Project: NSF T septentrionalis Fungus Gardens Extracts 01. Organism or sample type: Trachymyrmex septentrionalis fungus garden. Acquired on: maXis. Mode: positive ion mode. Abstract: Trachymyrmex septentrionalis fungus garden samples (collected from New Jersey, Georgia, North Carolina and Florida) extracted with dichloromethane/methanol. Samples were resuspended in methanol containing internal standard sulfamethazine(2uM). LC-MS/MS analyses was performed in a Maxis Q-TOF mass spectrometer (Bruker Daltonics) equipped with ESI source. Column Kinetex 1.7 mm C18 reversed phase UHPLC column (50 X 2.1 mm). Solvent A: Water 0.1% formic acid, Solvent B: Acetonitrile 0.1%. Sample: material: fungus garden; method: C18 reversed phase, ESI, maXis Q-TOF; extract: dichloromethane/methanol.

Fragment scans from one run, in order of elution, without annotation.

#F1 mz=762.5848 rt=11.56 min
184.0679(8); 448.3446(8); 494.3515(16); 579.3591(12); 599.5000(11); 606.4688(21); 607.4929(9); 621.4930(9);
622.4836(7); 641.5210(11); 642.5115(10); 643.5158(7); 650.4595(21); 651.4597(7); 705.5108(14); 706.6309(14);
760.6151(8); 762.5850(100)

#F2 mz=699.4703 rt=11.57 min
263.0437(8); 267.0084(11); 292.1973(10); 349.3572(9); 355.0670(18); 408.3054(17); 541.4952(10); 565.4809(8);
641.5070(100); 642.5181(45); 643.5360(17); 660.5876(7); 696.0762(8); 696.5347(11); 696.5876(8); 696.6874(9);
697.5230(15); 697.5685(10)

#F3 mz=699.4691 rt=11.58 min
203.1808(7); 223.0620(8); 247.2068(9); 285.0037(10); 292.1978(7); 297.0745(10); 309.2763(7); 312.3008(8);
396.3424(8); 561.4915(10); 580.2758(7); 641.5131(100); 641.5795(10); 642.5132(28); 643.5031(29); 680.5596(7);
696.0848(8); 696.5790(11)

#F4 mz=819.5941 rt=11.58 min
281.1705(3); 296.0844(3); 371.1566(3); 392.2740(3); 464.2622(3); 505.4176(5); 550.4067(3); 551.4138(3);
576.4120(3); 595.4076(3); 641.5170(4); 662.5318(10); 663.5457(10); 705.4622(7); 706.5276(6); 707.5370(8);
817.5843(31); 819.5906(100)

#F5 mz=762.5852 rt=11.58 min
492.3377(6); 580.3608(6); 604.4623(9); 606.4738(15); 607.4722(8); 609.4899(5); 621.4824(12); 641.5074(28);
642.5248(8); 643.5179(9); 644.5519(5); 650.4610(22); 651.4591(13); 694.6057(5); 705.5033(16); 706.6306(10);
707.6368(8); 762.5817(100)

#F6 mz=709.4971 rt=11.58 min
196.1805(5); 203.1795(6); 366.2645(5); 523.3000(5); 580.3522(6); 581.3936(4); 641.5092(100); 642.5154(34);
643.5227(11); 649.4383(6); 705.5215(6); 706.1473(5); 706.4931(5); 706.5201(8); 706.6313(7); 706.7213(5);
707.1640(6); 707.3626(7)

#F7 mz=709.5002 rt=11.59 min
279.1960(7); 282.2762(9); 328.2488(8); 396.3731(6); 469.1984(6); 495.2720(7); 552.3339(8); 579.3716(8);
607.3826(6); 641.5142(100); 642.5058(45); 643.5286(9); 649.4345(9); 653.2585(7); 688.4601(7); 691.1223(7);
705.4779(10); 706.5182(7)

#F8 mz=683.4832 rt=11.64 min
215.1493(10); 273.1832(7); 289.2143(8); 342.2140(8); 447.2886(16); 467.2976(8); 551.3223(18); 552.3224(14);
607.3890(8); 608.3916(21); 615.4941(100); 616.4996(63); 617.5184(12); 621.4207(18); 663.4504(11); 666.6280(14);
667.6324(14); 679.4631(7)

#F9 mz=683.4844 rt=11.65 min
233.1747(18); 296.1587(10); 301.2910(15); 313.1964(11); 447.2903(16); 495.2666(13); 496.8306(12); 505.3372(15);
526.3445(13); 551.3301(31); 552.3376(21); 563.3789(37); 607.3916(20); 615.4990(100); 616.4977(89); 617.5052(14);
679.4547(14); 680.4521(11)

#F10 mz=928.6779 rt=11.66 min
189.0950(7); 251.1289(9); 318.9667(9); 323.1140(9); 330.8050(7); 362.1561(13); 363.1586(11); 465.3300(6);
569.3840(10); 611.4777(7); 641.5147(11); 648.4980(7); 866.6381(8); 925.6945(7); 925.7692(14); 926.6666(28);
926.7838(7); 928.6872(100)

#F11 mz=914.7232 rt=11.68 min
247.0991(4); 293.0991(5); 293.1732(32); 294.1787(4); 300.0575(6); 307.2635(69); 308.2678(21); 309.0956(5);
309.2785(100); 310.2839(15); 311.1102(27); 311.2820(8); 391.2766(6); 806.5545(5); 912.6544(9)

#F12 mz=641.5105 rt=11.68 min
218.1222(11); 250.1199(13); 257.2186(7); 257.2448(8); 258.2252(9); 269.1262(8); 289.1180(9); 305.2266(9);
323.1941(24); 360.2354(12); 381.3514(9); 445.3287(11); 458.4136(6); 475.3376(7); 584.5296(6); 630.7350(6);
639.4841(13); 641.5097(100)

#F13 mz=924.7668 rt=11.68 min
311.1104(4); 334.1756(7); 341.1207(5); 362.1607(20); 380.1719(16); 641.5159(4); 920.6492(15); 921.6668(8);
922.0101(100); 922.6736(7); 923.0096(14); 924.7664(13)

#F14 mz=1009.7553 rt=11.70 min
184.9793(9); 239.1048(8); 342.1648(8); 370.1510(8); 388.1818(10); 389.1767(9); 404.1699(12); 406.1849(100);
407.1819(35); 424.2010(27); 439.2725(7); 483.3563(7); 655.4255(8); 666.4769(9); 686.8217(9); 833.5236(7);
845.6111(10); 1005.6736(7)

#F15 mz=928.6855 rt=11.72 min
279.2275(3); 293.0655(5); 310.0127(3); 323.1126(4); 354.9246(3); 359.0337(6); 362.1661(3); 363.1623(3);
380.1812(6); 814.5316(6); 818.5639(4); 869.6824(3); 923.7630(3); 924.7729(11); 925.7602(6); 926.6644(17);
926.7755(5); 928.6826(100)

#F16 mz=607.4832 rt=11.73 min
215.0468(98); 266.1621(11); 271.1120(100); 272.1089(26); 285.0047(13); 289.1168(25); 320.2629(10); 344.9724(11);
383.2935(11); 464.3074(9); 490.4188(15); 539.4814(11); 569.4532(8); 604.5133(5); 605.3738(23); 605.4344(20);
605.5842(12)

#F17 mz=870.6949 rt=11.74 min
305.2648(4); 307.2623(52); 308.2649(14); 309.2777(100); 310.2759(15); 353.3030(4); 592.2665(8); 593.2795(10);
870.7012(8)

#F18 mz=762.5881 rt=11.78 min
352.1275(2); 362.2006(2); 372.1809(2); 390.1870(2); 418.2581(4); 464.2674(2); 493.3325(2); 538.3373(7);
539.3420(3); 599.5289(3); 606.4662(2); 607.4739(2); 621.4772(3); 650.4580(26); 651.4639(13); 652.4665(4);
660.5173(2); 762.5873(100)

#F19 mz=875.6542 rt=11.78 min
213.0166(9); 270.9591(9); 308.2656(11); 309.2774(15); 310.2871(9); 311.2949(19); 312.2981(17); 415.2336(11);
484.2116(8); 563.3348(9); 597.4474(9); 871.7199(9); 872.1777(16); 872.7794(11); 873.0642(10); 873.6502(18);
873.7042(14); 875.6644(100)

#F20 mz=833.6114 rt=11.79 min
211.0940(2); 236.0237(4); 267.0895(7); 283.0751(2); 285.0972(12); 286.1021(2); 287.1024(2); 355.0688(4);
392.2749(3); 623.4922(2); 706.6121(2); 721.4835(2); 771.6055(3); 772.5883(5); 773.5793(4); 774.5853(5);
831.6238(27); 833.6070(100)

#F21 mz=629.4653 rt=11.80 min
209.1823(10); 263.1820(12); 269.2440(27); 285.0120(12); 303.2295(13); 349.1542(10); 371.2378(23); 389.2512(15);
390.2650(10); 398.3824(12); 469.4054(10); 473.0067(14); 487.3243(17); 489.3110(99); 490.3125(26); 573.5305(11);
627.2669(15); 629.4669(100)

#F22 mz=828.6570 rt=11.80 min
203.0742(7); 221.0825(7); 223.0981(6); 236.0332(14); 239.0929(9); 247.0573(6); 263.0935(7); 267.0870(38);
268.0901(7); 285.0943(100); 307.2569(13); 309.2768(23); 310.2802(7); 335.1608(6); 463.2946(7); 612.5007(6);
771.5627(7); 826.6121(6)

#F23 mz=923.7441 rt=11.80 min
332.1429(5); 334.1753(5); 360.1418(10); 362.1569(33); 363.1629(6); 380.1691(27); 381.1732(8); 641.5129(4);
920.6650(8); 921.6277(5); 921.6741(5); 922.0068(100)

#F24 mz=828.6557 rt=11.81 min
194.0873(8); 219.0666(9); 223.0910(14); 236.0307(10); 239.0955(8); 249.0710(11); 267.0860(100); 268.0909(18);
279.0962(10); 285.0979(81); 286.1069(10); 289.2680(8); 307.2608(48); 309.2769(91); 310.2813(27); 771.6195(8);
822.5471(9); 825.7956(8)

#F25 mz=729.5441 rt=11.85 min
196.1383(2); 293.2443(2); 317.2119(2); 323.2509(2); 445.3247(2); 450.3069(3); 468.3188(1); 487.2458(1);
605.4489(2); 632.3813(2); 667.4749(2); 685.4438(4); 686.4525(2); 715.5467(3); 726.5636(2); 727.4901(5);
727.5684(1); 729.5455(100)

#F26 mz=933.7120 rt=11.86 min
176.0316(10); 214.1651(10); 637.4780(19); 819.5904(12); 847.5286(12); 869.6641(21); 871.6638(12); 872.7479(16);
873.6524(15); 873.7573(11); 875.8636(12); 877.7219(12); 929.6848(100); 930.6921(84); 931.1159(18); 931.6458(30);
931.7156(89); 933.7192(61)

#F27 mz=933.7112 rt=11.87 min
290.1830(7); 323.1139(11); 377.2338(9); 406.2565(6); 437.2584(6); 649.4494(6); 757.5485(11); 817.5759(6);
869.6575(6); 871.6556(5); 871.6832(6); 875.6401(6); 877.7188(22); 928.6756(14); 929.6859(100); 930.6956(65);
931.7106(48); 933.7087(74)

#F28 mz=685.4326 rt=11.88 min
222.0834(13); 240.0909(11); 341.0245(13); 355.0670(18); 359.0314(26); 360.0587(11); 361.0276(11); 401.0025(10);
402.0158(9); 411.2591(10); 429.0903(11); 481.8188(13); 524.4719(9); 537.3187(10); 605.1122(8); 614.5446(10);
682.5648(9); 685.4335(100)

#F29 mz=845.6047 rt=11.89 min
197.1191(14); 261.1342(12); 297.0935(11); 310.1387(14); 334.2115(12); 368.2109(9); 482.3829(12); 573.3624(9);
630.4815(13); 731.4741(11); 784.4755(13); 784.5140(11); 785.6968(9); 807.9943(14); 828.9727(12); 841.6533(10);
842.6667(10); 845.6092(100)

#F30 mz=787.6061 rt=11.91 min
204.0745(3); 273.1632(3); 341.2131(3); 417.1409(3); 439.2156(3); 449.2987(6); 452.3592(3); 493.3894(3);
575.5000(12); 576.4990(5); 728.4915(3); 776.5291(3); 784.4078(4); 784.4847(12); 784.5761(4); 785.4785(9);
785.5892(4); 787.6056(100)

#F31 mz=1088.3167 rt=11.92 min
227.0417(17); 237.0781(34); 239.0884(22); 281.0477(32); 297.0962(20); 299.0602(59); 300.0620(21); 355.0691(100);
356.0679(41); 359.0292(37); 360.0330(16); 361.0266(15); 369.1224(15); 371.0981(33); 373.1006(35); 429.0858(72);
430.0871(22); 445.1474(17)

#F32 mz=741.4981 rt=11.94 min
203.1239(9); 221.0378(11); 237.0746(9); 255.2087(11); 264.2033(9); 353.2083(13); 366.2498(12); 391.2826(9);
416.2449(14); 452.3564(9); 468.3747(9); 471.3779(11); 513.2209(9); 599.4907(16); 600.5021(24); 617.5082(9);
634.2147(9); 741.4974(100)

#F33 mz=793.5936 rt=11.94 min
215.1410(13); 239.0495(13); 265.2529(13); 349.1671(13); 395.2838(11); 399.2152(16); 404.2123(11); 407.7750(12);
513.3499(12); 576.4908(15); 604.5630(14); 605.5476(13); 621.4854(11); 622.5393(10); 790.5869(14); 791.4990(11);
791.5662(16); 793.5851(100)

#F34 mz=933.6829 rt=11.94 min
183.0941(8); 229.1475(10); 237.0840(19); 323.1117(12); 414.0532(9); 457.3646(8); 803.5471(8); 869.6707(8);
873.6397(8); 877.7076(10); 878.7445(10); 879.7990(8); 929.6956(100); 930.6102(8); 930.6904(56); 931.6412(24);
931.7201(63); 933.6693(43)

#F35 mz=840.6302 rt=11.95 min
218.1188(14); 226.0424(13); 247.2203(18); 248.0604(12); 290.1502(11); 305.2280(16); 318.1385(11); 351.2091(15);
412.3677(11); 422.2549(11); 478.3219(12); 592.4850(13); 721.4692(13); 723.5139(11); 772.0811(13); 784.5248(12);
793.5804(14); 840.6273(100)

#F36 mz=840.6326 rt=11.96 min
180.0349(6); 216.9208(7); 257.1914(5); 279.0847(9); 315.2001(7); 317.1264(6); 321.2778(5); 337.1451(9);
351.2253(5); 383.2121(10); 397.3861(9); 504.2541(8); 580.2720(7); 677.4673(8); 780.5410(5); 838.6641(12);
838.7451(7); 840.6312(100)

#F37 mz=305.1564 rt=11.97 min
205.1519(7); 246.1294(10); 248.0807(11); 252.9160(8); 262.0291(6); 268.9121(3); 303.2519(5); 305.1579(100)

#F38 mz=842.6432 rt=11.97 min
225.1099(4); 233.0833(5); 280.0991(5); 297.2718(4); 338.1520(4); 340.1791(4); 349.1977(5); 352.2191(5);
365.2016(4); 383.2492(5); 493.3502(4); 708.6232(7); 729.5159(5); 732.4482(4); 785.4975(7); 807.5753(8);
840.6240(38); 842.6439(100)

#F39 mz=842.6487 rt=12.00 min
189.0946(3); 207.0973(2); 262.1746(2); 265.0233(2); 305.2102(2); 338.1562(3); 369.2173(2); 404.2999(2);
409.2058(2); 554.3406(2); 595.8319(2); 597.4703(2); 729.5134(2); 730.5189(3); 785.4800(3); 840.5357(2);
840.6314(28); 842.6414(100)

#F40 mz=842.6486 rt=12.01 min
239.0923(2); 247.2027(2); 297.0937(2); 309.2350(2); 336.1465(2); 367.2140(2); 369.2223(2); 409.2206(2);
575.3689(2); 708.5950(2); 713.4960(2); 715.6526(1); 730.5233(3); 784.4800(3); 785.5894(2); 840.6287(24);
840.7089(2); 842.6481(100)

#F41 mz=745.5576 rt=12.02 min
184.0756(2); 217.1037(2); 222.0470(3); 505.3946(3); 521.3060(2); 600.5138(3); 601.5095(2); 629.5138(2);
633.4343(12); 634.4340(3); 634.4660(4); 635.4421(3); 741.4982(4); 742.5008(5); 743.5195(8); 743.5826(25);
743.7582(3); 745.5599(100)

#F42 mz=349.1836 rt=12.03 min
202.1209(5); 254.1428(5); 300.1938(15); 349.1826(100)

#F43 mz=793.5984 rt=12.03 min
241.1120(9); 246.2268(7); 263.1241(7); 399.1801(7); 491.3676(14); 513.3482(17); 576.5039(11); 577.3216(7);
578.5111(8); 603.5255(6); 608.4714(7); 621.4905(11); 622.4952(7); 655.4276(6); 673.6290(7); 725.4953(7);
758.5049(9); 793.5970(100)

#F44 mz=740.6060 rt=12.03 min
193.0492(14); 211.0694(5); 221.0454(35); 239.0550(100); 240.0624(9); 241.0694(12); 255.2136(5); 257.0669(32);
263.2424(6); 307.2623(7); 337.2686(7); 355.1870(5); 370.2746(4); 599.5023(29); 600.5026(8); 633.4391(8);
707.8132(4); 720.5177(9)

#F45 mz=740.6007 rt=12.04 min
195.0584(5); 221.0443(26); 223.0564(7); 239.0538(100); 241.0703(10); 245.2205(4); 257.0648(12); 306.2801(9);
307.2622(6); 320.2722(6); 333.1968(4); 342.7320(5); 575.5225(5); 599.5057(31); 600.5127(8); 601.5038(6);
689.0082(5); 737.4734(5)

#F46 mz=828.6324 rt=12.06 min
207.1404(6); 212.0645(3); 236.0305(8); 267.1638(5); 349.2397(4); 387.2249(3); 391.2795(43); 392.2837(11);
481.3320(7); 498.3419(4); 575.4271(7); 576.4345(6); 577.2742(3); 611.4995(4); 714.6422(6); 716.5052(8);
825.9533(3); 828.6309(100)

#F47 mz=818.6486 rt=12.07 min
222.0112(8); 246.1448(4); 277.2022(5); 286.9885(3); 290.1336(4); 308.1590(4); 322.1438(4); 352.1407(4);
447.2525(4); 464.2682(8); 548.3948(3); 558.4040(4); 594.3959(6); 603.5359(7); 662.5419(4); 706.5267(28);
707.5244(11); 818.6476(100)

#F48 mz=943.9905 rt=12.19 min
193.1974(15); 258.8690(12); 263.2308(11); 268.2542(15); 405.0988(11); 476.0168(11); 491.2036(11); 530.5688(15);
558.5412(13); 575.4907(16); 621.3206(14); 682.6291(17); 683.6310(12); 684.3131(13); 700.4950(11); 791.3811(12);
868.4402(12); 943.9961(100)

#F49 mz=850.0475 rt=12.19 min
260.8467(9); 368.9433(16); 398.9087(11); 465.5599(7); 533.2120(11); 542.0056(11); 589.5187(10); 597.4918(13);
598.1558(8); 618.2485(8); 622.3018(8); 742.2812(10); 808.0003(100); 808.9776(16); 809.0272(16); 810.0035(12);
822.0413(11); 848.4807(8)

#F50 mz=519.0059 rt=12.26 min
265.1472(30); 336.0647(32); 336.1288(35); 351.2724(26); 367.9835(28); 385.2778(32); 386.4717(37); 389.7563(29);
402.2539(25); 404.4867(27); 419.7475(26); 423.3009(27); 424.3628(30); 424.4825(100); 424.8388(25); 442.4943(29);
480.4729(36); 498.5035(34)

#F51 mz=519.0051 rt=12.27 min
214.9136(42); 334.8524(28); 350.8822(32); 362.7760(32); 386.9831(50); 393.4401(27); 394.2684(25); 395.4801(80);
395.8653(29); 420.2212(29); 424.4721(100); 433.4832(66); 433.9431(34); 442.4893(49); 451.4944(84); 454.9172(25);
480.4872(47); 489.4996(25)

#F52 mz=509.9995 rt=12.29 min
214.9173(43); 317.2479(35); 336.7698(41); 342.9619(34); 368.9695(36); 369.7016(33); 376.9830(45); 386.4708(97);
392.2565(40); 395.4857(100); 395.9900(45); 403.4870(27); 424.4830(54); 434.0663(28); 451.4900(93); 452.7684(30);
498.4955(29); 502.1154(43)

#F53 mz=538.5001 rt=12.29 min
239.0178(87); 267.0638(91); 292.9580(87); 302.8150(82); 352.4068(71); 361.2149(73); 365.9531(72); 403.7747(68);
416.8541(76); 424.4763(84); 431.2444(68); 433.4691(95); 440.7412(80); 444.4010(90); 448.6921(80); 489.4745(80);
495.7396(91); 523.7750(100)

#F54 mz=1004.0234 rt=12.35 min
214.9124(9); 244.9251(12); 248.8925(11); 331.8193(10); 525.9005(10); 638.6679(9); 667.5831(9); 672.6726(10);
695.0989(9); 724.8522(11); 766.5222(10); 802.1468(11); 873.2699(10); 921.9976(10); 927.2004(10); 943.9906(100);
945.0023(43); 1001.9471(20)

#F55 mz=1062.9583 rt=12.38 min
186.9453(13); 399.0673(15); 577.8934(18); 772.5861(13); 882.0325(17); 975.9767(14); 977.9319(22); 995.9396(34);
996.9322(15); 996.9828(21); 1005.9752(19); 1021.9229(75); 1021.9908(15); 1022.9630(27); 1039.9464(100); 1040.0260(17);
1040.9330(38); 1058.9594(17)

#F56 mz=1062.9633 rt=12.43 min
343.0306(16); 508.3843(17); 837.0050(26); 897.9448(20); 922.0012(28); 923.0107(21); 969.0043(16); 977.9547(32);
995.9528(24); 1005.9796(16); 1019.9462(20); 1021.9262(100); 1023.9398(20); 1039.9353(90); 1040.9597(21); 1049.9144(25);
1057.9678(24); 1058.9871(16)

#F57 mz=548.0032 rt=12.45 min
290.9017(37); 323.9936(58); 325.2930(38); 354.1876(51); 395.4857(44); 411.9561(50); 422.9833(56); 423.4678(44);
432.3147(39); 433.7194(41); 441.4791(100); 446.3822(37); 453.9677(41); 454.9485(37); 470.9844(42); 501.9413(39);
507.5070(41); 525.9565(41)

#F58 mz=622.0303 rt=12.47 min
238.0194(15); 241.0878(13); 260.9270(12); 294.9418(13); 355.8534(16); 365.8203(15); 417.2699(15); 424.8321(16);
466.3553(15); 466.8516(13); 470.6883(12); 475.9920(14); 477.9865(22); 492.7408(14); 502.0642(20); 518.3976(23);
539.9955(19); 622.0232(100)

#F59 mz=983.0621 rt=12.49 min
253.1176(18); 299.0589(19); 320.0534(19); 410.9229(18); 415.7996(19); 499.9594(13); 708.8129(14); 739.1811(12);
745.8925(19); 866.6875(16); 894.6225(18); 922.0121(100); 923.0061(19); 924.0154(14); 936.0258(12); 937.3400(12);
943.9786(19); 951.8885(19)

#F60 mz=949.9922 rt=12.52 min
442.4911(17); 480.4244(13); 480.9935(14); 703.8433(12); 714.3617(19); 735.2676(17); 802.4900(16); 804.1575(22);
804.9426(12); 805.5675(16); 805.7924(12); 814.4839(17); 846.1894(12); 902.0124(23); 922.0153(100); 933.4207(12);
941.0088(14); 945.9924(31)

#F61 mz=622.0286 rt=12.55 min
194.9524(15); 223.0602(12); 248.9185(12); 342.7906(14); 348.2072(11); 383.0045(16); 384.9827(11); 393.9708(14);
451.5037(11); 455.9890(12); 462.9256(22); 490.7791(14); 520.0010(12); 527.9398(11); 540.0159(18); 541.3547(14);
558.0344(25); 622.0336(100)

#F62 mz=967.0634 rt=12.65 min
328.9606(14); 376.4156(16); 408.4611(10); 437.5326(13); 447.3838(10); 498.5000(12); 624.9351(12); 645.8296(11);
668.6173(10); 735.7662(13); 766.1864(11); 826.6558(10); 839.0248(10); 887.2764(10); 893.4648(13); 922.0080(100);
923.0148(26); 951.0151(12)

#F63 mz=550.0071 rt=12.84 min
244.0123(52); 293.9319(100); 322.8260(51); 358.8778(50); 422.0479(39); 436.0094(65); 451.4846(96); 451.9277(39);
456.5000(56); 461.1710(49); 462.9849(73); 471.7992(49); 488.3517(50); 494.2105(77); 496.8587(41); 503.2327(43);
543.9793(42); 545.9553(29)

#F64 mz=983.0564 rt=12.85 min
221.0917(16); 283.0587(17); 336.8542(9); 395.8335(22); 566.6417(12); 628.8162(13); 672.7874(10); 677.7946(11);
689.7219(14); 691.9285(10); 738.6924(13); 809.6282(17); 850.8159(10); 879.3506(11); 892.5881(11); 922.0120(100);
922.9998(21); 944.0038(18)

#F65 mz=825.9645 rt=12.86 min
355.0186(10); 402.9840(17); 582.9391(12); 583.9950(9); 603.6962(15); 627.8138(13); 636.2376(8); 636.7398(9);
641.1570(10); 651.7455(17); 660.6719(11); 665.6956(10); 693.9502(5); 710.6142(9); 711.4847(10); 808.9682(6);
822.0237(5); 825.9677(100)

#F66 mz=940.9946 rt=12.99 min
301.0056(52); 348.7825(46); 395.4857(100); 427.1691(94); 433.4845(53); 564.7375(82); 570.7960(84); 629.7930(64);
644.7446(81); 667.5558(63); 695.0652(45); 776.2845(39); 806.7053(66); 846.0102(46); 857.0704(35); 922.0028(51)

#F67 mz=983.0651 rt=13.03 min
387.9239(9); 432.8850(8); 450.4128(8); 571.0146(10); 618.5533(9); 622.8008(8); 698.8345(11); 706.6895(8);
760.9084(9); 772.8919(10); 782.1450(8); 844.5921(8); 853.6340(9); 922.0187(100); 923.0074(35); 944.0021(22);
944.0507(8); 945.0175(15)

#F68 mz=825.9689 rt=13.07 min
297.0115(9); 387.6803(8); 511.7712(10); 545.4094(20); 547.0002(7); 569.8433(8); 576.9424(8); 586.8157(7);
591.7105(12); 608.7648(8); 643.7079(9); 661.6831(10); 711.1104(12); 822.0533(10); 825.9627(100)

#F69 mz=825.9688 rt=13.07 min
286.0295(14); 295.9295(5); 350.9426(12); 566.0131(12); 568.8822(5); 584.9292(7); 587.2648(10); 614.7539(14);
684.9940(13); 702.8670(8); 714.2037(7); 719.8000(7); 822.0197(5); 823.0261(6); 825.9653(100)

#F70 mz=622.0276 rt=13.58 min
262.9697(11); 272.8969(16); 332.9295(9); 336.9395(9); 337.0970(7); 370.8822(8); 400.9827(7); 413.9641(9);
425.7517(9); 425.8262(14); 427.5246(10); 451.0414(11); 475.9414(8); 477.9944(15); 509.9898(7); 542.0630(10);
558.0085(14); 622.0341(100)

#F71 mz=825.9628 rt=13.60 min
382.3820(11); 414.9066(9); 421.7767(13); 445.9472(12); 465.8813(12); 491.9127(12); 521.8411(14); 542.4163(10);
560.9233(11); 562.6339(10); 570.7031(9); 579.7393(9); 588.8441(15); 685.8370(15); 691.7880(10); 728.8386(10);
823.0129(15); 825.9617(100)

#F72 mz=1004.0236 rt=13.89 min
293.2241(6); 384.9587(7); 387.3763(9); 495.9106(5); 512.2027(7); 584.7153(4); 604.7836(4); 656.8351(5);
670.6750(6); 760.2711(8); 766.7119(4); 923.0006(5); 943.9885(100); 945.0098(17); 945.9819(5); 946.0276(5);
997.9382(4)
